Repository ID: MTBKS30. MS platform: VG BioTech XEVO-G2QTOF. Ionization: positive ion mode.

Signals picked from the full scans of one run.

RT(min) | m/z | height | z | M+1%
11.83 | 202.179 | 6.7e2 | - | -
11.84 | 240.160 | 4.6e2 | - | -
11.84 | 747.397 | 5.0e2 | - | -
11.84 | 245.120 | 5.7e2 | - | -
11.85 | 792.568 | 5.6e2 | - | -
11.85 | 200.128 | 4.7e2 | - | -
11.85 | 787.444 | 9.7e2 | - | -
11.85 | 236.141 | 4.7e2 | - | -
11.85 | 792.560 | 6.0e2 | - | -
11.85 | 613.483 | 6.0e2 | - | -
11.86 | 815.500 | 1.3e3 | - | -
11.86 | 787.437 | 9.3e2 | - | -
11.87 | 338.345 | 7.8e2 | - | -
11.87 | 792.573 | 5.1e2 | 1 | 55
11.87 | 814.473 | 1.1e3 | - | -
11.87 | 792.556 | 5.5e2 | - | -
11.88 | 367.195 | 4.8e2 | - | -
11.88 | 124.090 | 4.7e2 | - | -
11.88 | 349.177 | 5.1e2 | - | -
11.88 | 202.181 | 5.1e2 | - | -
11.89 | 814.518 | 1.0e3 | - | -
11.89 | 245.114 | 8.5e2 | - | -
11.89 | 815.483 | 6.3e2 | - | -
11.89 | 787.427 | 5.5e2 | - | -
11.89 | 236.963 | 4.8e2 | - | -
11.90 | 339.335 | 5.0e2 | - | -
11.90 | 613.483 | 5.9e2 | 1 | 34
11.90 | 747.404 | 5.7e2 | - | -
11.91 | 526.319 | 4.8e2 | - | -
11.92 | 815.495 | 4.6e2 | - | -
11.94 | 881.595 | 5.3e2 | - | -
11.94 | 171.151 | 5.5e2 | - | -
11.97 | 793.548 | 8.8e2 | - | -
11.97 | 837.578 | 6.5e2 | - | -
11.97 | 749.526 | 5.9e2 | - | -
11.98 | 245.114 | 6.6e2 | 1 | 16
11.99 | 338.340 | 7.3e2 | - | -
11.99 | 705.485 | 6.3e2 | - | -
11.99 | 661.454 | 4.7e2 | - | -
11.99 | 202.179 | 5.8e2 | - | -
11.99 | 837.574 | 7.1e2 | - | -
12.00 | 661.465 | 6.2e2 | - | -
12.00 | 349.181 | 5.6e2 | - | -
12.00 | 130.157 | 4.9e2 | - | -
12.01 | 838.572 | 5.5e2 | 1 | 27
12.01 | 705.499 | 7.4e2 | 1 | 28
12.01 | 749.527 | 4.8e2 | - | -
12.01 | 705.486 | 7.1e2 | - | -
12.01 | 289.140 | 4.8e2 | - | -
12.02 | 245.116 | 9.3e2 | - | -
12.02 | 881.595 | 5.2e2 | - | -
12.02 | 254.156 | 4.7e2 | - | -
12.02 | 793.559 | 5.9e2 | - | -
12.03 | 349.172 | 5.7e2 | - | -
12.03 | 749.513 | 8.0e2 | - | -
12.03 | 705.494 | 7.1e2 | - | -
12.03 | 617.439 | 6.2e2 | - | -
12.03 | 793.539 | 4.9e2 | - | -
12.04 | 144.982 | 9.8e2 | - | -
12.04 | 837.559 | 4.8e2 | - | -
12.04 | 146.980 | 5.2e2 | - | -
12.05 | 234.962 | 5.7e2 | - | -
12.05 | 338.343 | 5.2e2 | - | -
12.05 | 661.473 | 5.0e2 | - | -
12.06 | 837.575 | 4.6e2 | - | -
12.07 | 153.138 | 7.1e2 | - | -
12.07 | 236.964 | 4.9e2 | - | -
12.08 | 289.141 | 5.5e2 | - | -
12.09 | 171.148 | 6.8e2 | - | -
12.09 | 236.147 | 4.9e2 | - | -
12.10 | 338.341 | 4.7e2 | - | -
12.11 | 146.981 | 5.6e2 | - | -
12.11 | 130.160 | 5.4e2 | - | -
12.11 | 153.141 | 5.0e2 | - | -
12.11 | 349.177 | 8.1e2 | - | -
12.12 | 427.379 | 1.3e3 | - | -
12.12 | 338.343 | 4.8e2 | - | -
12.12 | 202.182 | 5.1e2 | - | -
12.12 | 143.126 | 4.8e2 | - | -
12.12 | 236.962 | 5.3e2 | - | -
12.13 | 466.338 | 6.4e2 | - | -
12.13 | 245.115 | 7.5e2 | - | -
12.14 | 245.111 | 6.0e2 | - | -
12.14 | 289.142 | 5.3e2 | - | -
12.14 | 335.198 | 5.0e2 | 1 | 22
12.15 | 85.076 | 1.5e3 | 1 | 9
12.15 | 234.963 | 5.4e2 | - | -
12.16 | 349.176 | 5.2e2 | - | -
12.16 | 202.178 | 5.7e2 | - | -
12.16 | 338.344 | 4.9e2 | - | -
12.17 | 236.961 | 5.3e2 | - | -
12.18 | 130.159 | 5.2e2 | - | -
12.19 | 146.980 | 4.6e2 | - | -
12.20 | 465.337 | 9.0e2 | - | -
12.20 | 367.189 | 5.2e2 | - | -
12.20 | 427.384 | 4.6e2 | - | -
12.22 | 171.149 | 5.8e2 | - | -
12.23 | 245.111 | 5.0e2 | - | -
12.24 | 240.161 | 4.8e2 | - | -
12.24 | 289.142 | 5.4e2 | - | -
12.26 | 335.199 | 5.6e2 | - | -
12.26 | 236.963 | 5.3e2 | - | -
12.27 | 202.179 | 5.5e2 | - | -
12.28 | 234.965 | 5.9e2 | - | -
12.28 | 171.150 | 5.0e2 | - | -
12.28 | 367.190 | 4.7e2 | - | -
12.30 | 289.139 | 4.9e2 | - | -
12.32 | 349.178 | 4.7e2 | 1 | 27
12.32 | 234.963 | 5.4e2 | - | -
12.33 | 349.173 | 5.2e2 | - | -
12.34 | 171.149 | 7.1e2 | - | -
12.35 | 245.116 | 7.7e2 | - | -
12.35 | 236.963 | 6.5e2 | - | -
12.35 | 335.199 | 4.8e2 | - | -
12.37 | 104.107 | 5.9e2 | - | -
12.38 | 335.199 | 4.8e2 | - | -
12.40 | 202.180 | 7.1e2 | - | -
12.41 | 236.961 | 5.5e2 | - | -
12.41 | 234.965 | 5.8e2 | - | -
12.44 | 236.964 | 5.9e2 | - | -
12.45 | 349.177 | 5.5e2 | - | -
12.45 | 234.964 | 6.7e2 | - | -
12.45 | 558.096 | 7.6e2 | - | -
12.45 | 124.089 | 4.6e2 | - | -
12.46 | 557.096 | 1.4e3 | - | -
12.49 | 254.155 | 4.9e2 | - | -
12.49 | 536.167 | 5.8e2 | - | -
12.49 | 202.178 | 4.9e2 | - | -
12.50 | 559.092 | 5.2e2 | - | -
12.50 | 289.140 | 5.5e2 | - | -
12.51 | 236.962 | 6.7e2 | - | -
12.51 | 124.084 | 5.1e2 | - | -
12.51 | 245.111 | 4.8e2 | - | -
12.53 | 234.963 | 5.9e2 | - | -
12.54 | 245.115 | 6.6e2 | 1 | 17
12.55 | 289.142 | 5.6e2 | - | -
12.56 | 240.161 | 5.6e2 | - | -
12.57 | 146.980 | 9.2e2 | - | -
12.57 | 557.102 | 6.1e2 | - | -
12.57 | 171.151 | 4.9e2 | - | -
12.58 | 153.138 | 1.1e3 | - | -
12.58 | 130.158 | 7.1e2 | - | -
12.58 | 202.180 | 7.6e2 | - | -
12.58 | 124.087 | 7.0e2 | - | -
12.58 | 236.142 | 5.5e2 | - | -
12.59 | 240.160 | 6.0e2 | - | -
12.59 | 351.196 | 5.0e2 | - | -
12.59 | 202.181 | 9.4e2 | - | -
12.60 | 234.963 | 6.3e2 | - | -
12.60 | 225.168 | 6.3e2 | - | -
12.60 | 240.157 | 5.7e2 | - | -
12.60 | 349.180 | 4.7e2 | - | -
12.60 | 254.154 | 5.8e2 | - | -
12.60 | 236.147 | 4.7e2 | - | -
12.62 | 254.156 | 5.0e2 | - | -
12.62 | 236.964 | 5.7e2 | - | -
12.62 | 335.197 | 4.8e2 | - | -
12.63 | 171.148 | 5.2e2 | - | -
12.63 | 236.141 | 5.6e2 | - | -
12.64 | 153.142 | 4.7e2 | - | -
12.64 | 104.107 | 9.8e2 | - | -
12.65 | 153.138 | 6.3e2 | - | -
12.65 | 184.133 | 4.9e2 | - | -
12.65 | 225.172 | 4.7e2 | - | -
12.66 | 236.144 | 6.1e2 | - | -
12.66 | 234.963 | 5.7e2 | - | -
12.67 | 236.965 | 5.5e2 | - | -
12.69 | 202.180 | 8.0e2 | - | -
12.69 | 245.115 | 6.4e2 | - | -
12.69 | 234.967 | 5.9e2 | - | -
12.70 | 289.139 | 4.9e2 | - | -
12.71 | 289.142 | 5.1e2 | - | -
12.71 | 236.142 | 5.2e2 | - | -
12.72 | 234.962 | 7.1e2 | - | -
12.73 | 143.126 | 6.3e2 | - | -
12.74 | 171.147 | 4.7e2 | - | -
12.75 | 146.980 | 6.8e2 | - | -
12.75 | 124.087 | 1.0e3 | - | -
12.75 | 171.150 | 5.2e2 | - | -
12.76 | 245.114 | 6.3e2 | - | -
12.76 | 289.139 | 6.2e2 | - | -
12.77 | 284.910 | 1.4e3 | - | -
12.77 | 200.131 | 6.7e2 | - | -
12.77 | 391.038 | 4.8e2 | - | -
12.77 | 152.037 | 1.3e3 | - | -
12.77 | 354.933 | 1.2e3 | 1 | 31
12.77 | 153.033 | 1.2e3 | - | -
12.77 | 250.130 | 1.2e3 | - | -
12.77 | 392.042 | 1.0e3 | - | -
12.77 | 183.976 | 9.2e2 | - | -
12.77 | 313.909 | 9.1e2 | - | -
12.77 | 341.901 | 7.6e2 | - | -
12.77 | 976.547 | 7.0e2 | 1 | 43
12.77 | 110.009 | 1.3e3 | - | -
12.77 | 411.099 | 1.3e3 | 1 | 35
12.77 | 441.117 | 1.2e3 | - | -
12.77 | 190.979 | 8.9e2 | - | -
12.77 | 975.555 | 8.8e2 | - | -
12.77 | 125.972 | 8.6e2 | - | -
12.77 | 144.989 | 8.3e2 | - | -
12.77 | 138.055 | 7.8e2 | - | -
12.77 | 91.007 | 7.5e2 | - | -
12.77 | 182.022 | 7.4e2 | - | -
12.77 | 571.217 | 7.1e2 | - | -
12.77 | 200.127 | 6.8e2 | - | -
12.77 | 438.044 | 5.9e2 | - | -
12.77 | 382.926 | 5.8e2 | - | -
12.77 | 268.947 | 5.3e2 | - | -
12.77 | 393.059 | 5.0e2 | - | -
12.77 | 455.126 | 4.9e2 | - | -
12.77 | 73.531 | 4.7e2 | - | -
12.78 | 335.075 | 1.2e3 | - | -
12.78 | 337.092 | 1.1e3 | - | -
12.78 | 425.158 | 1.1e3 | - | -
12.78 | 158.118 | 8.6e2 | - | -
12.78 | 99.969 | 7.5e2 | - | -
12.78 | 514.144 | 6.9e2 | - | -
12.78 | 116.071 | 6.1e2 | - | -
12.78 | 99.511 | 5.1e2 | - | -
12.78 | 321.097 | 5.1e2 | - | -
12.78 | 950.619 | 4.8e2 | - | -
12.78 | 178.990 | 1.3e3 | - | -
12.78 | 353.089 | 6.2e2 | - | -
12.78 | 147.077 | 5.8e2 | - | -
12.78 | 343.926 | 5.9e2 | - | -
12.78 | 127.039 | 9.2e2 | - | -
12.78 | 148.059 | 9.2e2 | - | -
12.78 | 145.050 | 8.6e2 | - | -
12.78 | 355.102 | 5.9e2 | - | -
12.78 | 221.537 | 5.1e2 | - | -
12.78 | 449.108 | 1.5e3 | - | -
12.78 | 302.898 | 1.1e3 | - | -
12.78 | 224.989 | 8.8e2 | - | -
12.78 | 648.214 | 8.3e2 | - | -
12.78 | 401.044 | 5.0e2 | - | -
12.79 | 200.025 | 1.2e3 | - | -
12.79 | 203.564 | 1.0e3 | - | -
12.79 | 399.046 | 9.2e2 | - | -
12.79 | 236.991 | 6.9e2 | - | -
12.79 | 160.025 | 6.0e2 | - | -
12.79 | 201.021 | 5.1e2 | - | -
12.79 | 241.053 | 4.9e2 | - | -
12.79 | 220.538 | 1.3e3 | - | -
12.79 | 148.061 | 1.0e3 | - | -
12.79 | 345.920 | 4.6e2 | - | -
12.79 | 278.017 | 6.2e2 | - | -
12.79 | 137.964 | 6.0e2 | - | -
12.79 | 182.021 | 5.6e2 | - | -
12.79 | 141.958 | 1.1e3 | - | -
12.79 | 113.101 | 5.1e2 | - | -
12.79 | 291.889 | 1.3e3 | - | -
12.79 | 158.986 | 9.3e2 | - | -
12.79 | 99.512 | 8.9e2 | - | -
12.79 | 91.006 | 7.7e2 | - | -
12.79 | 109.522 | 7.3e2 | - | -
12.79 | 293.886 | 7.2e2 | - | -
12.79 | 99.970 | 6.6e2 | - | -
12.80 | 181.989 | 1.1e3 | - | -
12.80 | 89.506 | 6.8e2 | - | -
12.80 | 153.959 | 5.5e2 | - | -
12.80 | 115.964 | 1.4e3 | - | -
12.80 | 114.016 | 9.2e2 | - | -
12.80 | 154.966 | 8.8e2 | - | -
12.80 | 132.531 | 7.9e2 | - | -
12.80 | 92.502 | 6.2e2 | - | -
12.80 | 117.960 | 5.4e2 | - | -
12.80 | 498.257 | 4.6e2 | - | -
12.80 | 92.005 | 6.2e2 | - | -
12.80 | 256.916 | 5.8e2 | - | -
12.80 | 165.982 | 5.7e2 | - | -
12.80 | 99.968 | 5.5e2 | - | -
12.80 | 201.977 | 1.2e3 | - | -
12.80 | 125.985 | 6.6e2 | - | -
12.80 | 231.975 | 5.8e2 | - | -
12.80 | 102.034 | 7.7e2 | - | -
12.80 | 497.258 | 5.6e2 | - | -
12.80 | 100.509 | 5.2e2 | - | -
12.81 | 176.953 | 6.1e2 | - | -
12.81 | 117.958 | 5.0e2 | - | -
12.81 | 167.012 | 1.0e3 | - | -
12.81 | 174.956 | 8.0e2 | - | -
12.81 | 289.983 | 4.8e2 | - | -
12.82 | 256.918 | 5.7e2 | - | -
12.82 | 256.915 | 6.2e2 | - | -
12.86 | 154.965 | 5.1e2 | - | -
12.86 | 89.506 | 7.7e2 | - | -
12.87 | 195.996 | 8.4e2 | - | -
12.87 | 158.003 | 4.6e2 | - | -
12.87 | 149.988 | 8.1e2 | - | -
12.87 | 140.952 | 5.3e2 | - | -
12.87 | 167.998 | 9.0e2 | 1 | 13
12.87 | 128.950 | 5.6e2 | - | -
12.88 | 126.971 | 1.4e3 | - | -
12.88 | 141.958 | 7.2e2 | - | -
12.88 | 128.954 | 4.8e2 | - | -
12.89 | 174.956 | 9.3e2 | - | -
12.89 | 172.956 | 1.2e3 | - | -
12.90 | 184.982 | 7.5e2 | - | -
12.91 | 256.917 | 7.4e2 | - | -
12.91 | 195.992 | 6.6e2 | - | -
12.92 | 195.994 | 6.0e2 | - | -
12.92 | 160.982 | 5.1e2 | - | -
12.92 | 354.840 | 4.7e2 | - | -
12.92 | 254.915 | 1.0e3 | - | -
12.93 | 254.920 | 8.3e2 | - | -
12.94 | 254.912 | 8.7e2 | - | -
12.94 | 165.986 | 7.3e2 | - | -
12.94 | 195.996 | 6.0e2 | - | -
12.94 | 282.911 | 1.5e3 | - | -
12.94 | 195.993 | 6.7e2 | 1 | 22
12.95 | 254.916 | 8.5e2 | - | -
12.95 | 165.982 | 7.8e2 | - | -
12.95 | 223.989 | 6.2e2 | - | -
12.95 | 144.983 | 4.7e2 | - | -
12.96 | 182.964 | 6.4e2 | - | -
12.97 | 223.991 | 5.4e2 | - | -
12.97 | 169.965 | 5.3e2 | - | -
12.97 | 90.506 | 5.0e2 | - | -
12.97 | 167.997 | 5.6e2 | - | -
12.97 | 110.521 | 8.9e2 | - | -
12.98 | 199.986 | 4.8e2 | - | -
12.98 | 169.977 | 1.2e3 | - | -
12.98 | 282.914 | 4.8e2 | - | -
13.00 | 241.884 | 1.0e3 | - | -
13.02 | 159.965 | 5.1e2 | - | -
13.02 | 110.522 | 7.6e2 | - | -
13.02 | 195.996 | 5.4e2 | - | -
13.03 | 154.967 | 5.8e2 | - | -
13.04 | 96.961 | 5.1e2 | - | -
13.04 | 186.954 | 1.1e3 | - | -
13.05 | 195.996 | 5.6e2 | - | -
13.05 | 169.967 | 6.0e2 | - | -
13.05 | 184.986 | 1.2e3 | - | -
13.06 | 199.986 | 5.5e2 | - | -
13.07 | 98.512 | 5.9e2 | - | -
13.07 | 156.966 | 4.8e2 | - | -
13.08 | 199.989 | 5.8e2 | - | -
13.08 | 154.967 | 6.0e2 | - | -
13.08 | 195.993 | 5.4e2 | - | -
13.08 | 159.964 | 5.1e2 | - | -
13.10 | 171.993 | 1.4e3 | - | -
13.12 | 169.969 | 4.8e2 | - | -
13.13 | 199.987 | 5.7e2 | - | -
13.14 | 159.967 | 5.8e2 | - | -
13.15 | 183.987 | 4.6e2 | - | -
13.18 | 202.952 | 4.7e2 | - | -
13.18 | 97.969 | 4.7e2 | - | -
13.19 | 139.961 | 5.1e2 | - | -
13.20 | 199.987 | 4.8e2 | - | -
13.22 | 112.017 | 4.8e2 | - | -
13.23 | 154.992 | 8.8e2 | - | -
13.24 | 154.989 | 7.7e2 | - | -
13.24 | 159.965 | 7.2e2 | - | -
13.25 | 171.988 | 5.7e2 | - | -
13.25 | 184.985 | 8.9e2 | - | -
13.26 | 143.958 | 6.2e2 | - | -
13.26 | 159.965 | 6.7e2 | - | -
13.27 | 169.976 | 6.3e2 | - | -
13.28 | 96.961 | 4.8e2 | - | -
13.30 | 128.950 | 1.6e3 | - | -
13.30 | 159.967 | 6.8e2 | - | -
13.31 | 97.967 | 6.0e2 | - | -
13.32 | 139.963 | 6.6e2 | 1 | 12
13.32 | 142.961 | 5.3e2 | - | -
13.32 | 184.985 | 7.2e2 | - | -
13.33 | 159.966 | 6.9e2 | - | -
13.34 | 142.962 | 5.2e2 | - | -
13.34 | 96.960 | 5.8e2 | - | -
13.34 | 159.960 | 4.7e2 | - | -
13.36 | 142.959 | 5.1e2 | - | -
13.39 | 117.934 | 4.7e2 | - | -
13.41 | 97.968 | 5.9e2 | - | -
13.41 | 142.961 | 6.2e2 | - | -
13.41 | 169.977 | 4.9e2 | - | -
13.41 | 139.962 | 4.8e2 | - | -
13.44 | 143.958 | 7.2e2 | - | -
13.44 | 159.963 | 7.4e2 | - | -
13.46 | 142.964 | 4.7e2 | - | -
13.50 | 142.960 | 6.9e2 | - | -
13.54 | 117.934 | 5.3e2 | - | -
13.56 | 139.963 | 5.7e2 | - | -
13.57 | 143.956 | 6.6e2 | - | -
13.59 | 142.962 | 4.9e2 | - | -
13.59 | 163.940 | 7.5e2 | - | -
13.59 | 186.958 | 1.0e3 | - | -
13.59 | 143.959 | 6.7e2 | - | -
13.60 | 186.956 | 1.1e3 | - | -
13.61 | 143.958 | 6.6e2 | - | -
13.61 | 186.959 | 1.1e3 | - | -
13.62 | 184.985 | 4.7e2 | - | -
13.63 | 186.956 | 1.1e3 | - | -
13.66 | 159.968 | 9.3e2 | - | -
13.66 | 163.942 | 6.2e2 | - | -
13.66 | 117.934 | 5.8e2 | - | -
13.67 | 146.938 | 5.2e2 | - | -
13.68 | 97.968 | 5.2e2 | - | -
13.69 | 159.963 | 5.5e2 | - | -
13.73 | 136.953 | 4.6e2 | - | -
13.73 | 159.972 | 5.6e2 | - | -
13.73 | 159.967 | 8.6e2 | - | -
